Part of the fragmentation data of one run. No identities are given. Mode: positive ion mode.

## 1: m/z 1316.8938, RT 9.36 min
TOP | 644.4536	1311.9880	1312.9955	1313.9927	1314.9897
HIGH | 107.9662	116.0811	165.0845	173.1513	216.9145	227.1282	232.2020	313.2829	337.1029	387.2279	401.1734	414.8148	426.6941	443.7234	516.7260	551.7609	573.5095	573.8477	593.4631	613.0340	621.4458	669.4733	690.5111	707.3568	741.3215	761.2387	802.0905	874.5943	916.0677	918.8018	1315.3773

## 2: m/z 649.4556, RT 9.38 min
TOP | 337.1031
HIGH | 338.1049
MID | 646.5439	646.5920
LOW | 117.0882	133.1013	135.1020	149.0559	173.1564	175.1291	207.1391	216.9265	231.1931	233.1746	245.1382	261.1061	297.2956	299.7372	307.2530	309.2112	323.2319	335.2199	337.2495	337.4028	339.1166	356.7878	365.1696	395.3535	429.2778	455.3243	470.2247	477.4781	480.3758	507.3782	646.1263	647.5664

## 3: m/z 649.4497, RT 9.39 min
TOP | 337.1038
HIGH | 338.1056
MID | 117.0894	261.1072	646.5378
LOW | 115.1087	133.0853	142.9354	155.1587	173.1518	175.0240	203.1639	231.1856	233.0778	236.2309	241.1577	278.8394	283.2556	309.1623	329.2216	333.1603	337.1902	339.1231	365.1304	398.8083	407.3060	413.3752	422.0831	524.3429	593.4787	633.5339	643.3448	646.4178	647.4347	647.5351	647.5986

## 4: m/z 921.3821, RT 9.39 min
TOP | 117.0945	231.1896	269.2434	337.1056	469.3266	835.5526	836.5525	918.6609
HIGH | 115.1095	173.1558	207.1392	219.9826	233.1700	271.2690	307.1834	309.2148	309.2730	338.1091	339.2350	366.1406	443.8331	447.3626	449.3834	458.4734	470.3339	477.3175	603.5176	765.5193	917.6860	918.5628	918.6146	919.1590	919.6708

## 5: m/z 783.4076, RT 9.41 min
TOP | 337.1033
HIGH | 338.1046
MID | 365.1336	366.1405
LOW | 121.1017	167.1475	205.0896	265.8765	313.0264	339.0986	339.2326	341.3289	354.1674	456.3513	469.3259	470.3318	533.4872	699.4376	779.2770	781.8877

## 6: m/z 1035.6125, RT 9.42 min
TOP | 103.0229	109.0681	135.1204	215.1264	303.1869	337.1081	440.8264	469.3319	787.8308	836.5625	910.5419	1031.7028	1032.7129	1032.8049	1033.6740	1033.7418
HIGH | 159.1363	264.1999	283.2153	309.2775	327.2655	371.2314	495.3010	522.4731	568.5312	586.9384	601.4286	631.4535	731.4385	835.2657	875.7599	890.5900	894.1356	909.5312	984.1677	997.0770

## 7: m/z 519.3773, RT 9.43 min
TOP | 105.0300	107.9663	177.0895	178.0918	239.1410	263.1571	377.2006	477.3113
HIGH | 112.0512	145.1232	184.9857	191.9068	195.1205	208.9227	237.1084	241.1576	243.1004	247.2094	251.0441	264.1708	322.1853	325.8428	337.1005	365.1311	368.0588	379.1993	379.2923	395.1873	419.3832	476.3621	478.3137	481.3192	503.4893	516.4284	517.4525

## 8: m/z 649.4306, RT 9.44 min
TOP | 337.1029
HIGH | 338.1073
MID | 125.0964	261.1096	339.1113	365.1316
LOW | 95.0878	107.9663	149.0556	163.0779	177.0947	201.1596	206.1188	215.1555	226.1138	232.2053	233.0756	236.2368	255.2372	263.1125	281.2480	343.2343	377.2467	378.9323	379.2466	386.8959	387.9251	412.8940	432.9143	433.8539	438.2379	441.2857	453.3197	561.4483	633.9789	647.5505

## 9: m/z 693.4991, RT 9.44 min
TOP | 173.2067	685.7377	691.7247
HIGH | 115.1455	117.1279	231.2612	233.2455	255.3142	262.1963	269.3342	365.2491	381.2359	545.5270	685.2385	686.2333	687.7025	688.2493	690.7656	691.8439
MID | 157.1685	175.1956	298.8395	299.3296	315.2422	395.4510	482.5220	504.5418	691.8002

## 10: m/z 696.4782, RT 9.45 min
TOP | 693.7512	694.2543
HIGH | 694.7575
MID | 117.1273	173.2065	175.1846	272.2891	337.2065	365.2484	381.2292	427.4422	685.2371	685.7367	686.2350	693.8191
LOW | 174.2109	240.7864	254.2973	301.3076	310.8287	341.3027	429.4058	522.6160	677.2357	691.2849	692.2995	693.3201	694.4326	694.4987

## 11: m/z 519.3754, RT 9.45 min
TOP | 177.1454
HIGH | 105.0653	178.1494	251.1236	263.2462	337.2047	377.3109	477.4554	517.6140
MID | 99.0163	103.0697	123.0870	179.1520	181.9548	216.9805	239.2163	257.2198	261.1923	283.2314	285.3336	333.4088	338.2626	364.2788	365.2358	365.2644	375.3257	378.3303	503.4615	516.4294	517.5688

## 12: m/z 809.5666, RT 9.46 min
TOP | 240.8490	269.8903	365.3651
HIGH | 272.8698	298.9304	301.9149	327.9697	366.3661	386.0537	777.0516	801.5981	802.1025	804.0801	807.2051

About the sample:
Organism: Homo sapiens
Instrument: maXis
Material: skin swab
Dataset: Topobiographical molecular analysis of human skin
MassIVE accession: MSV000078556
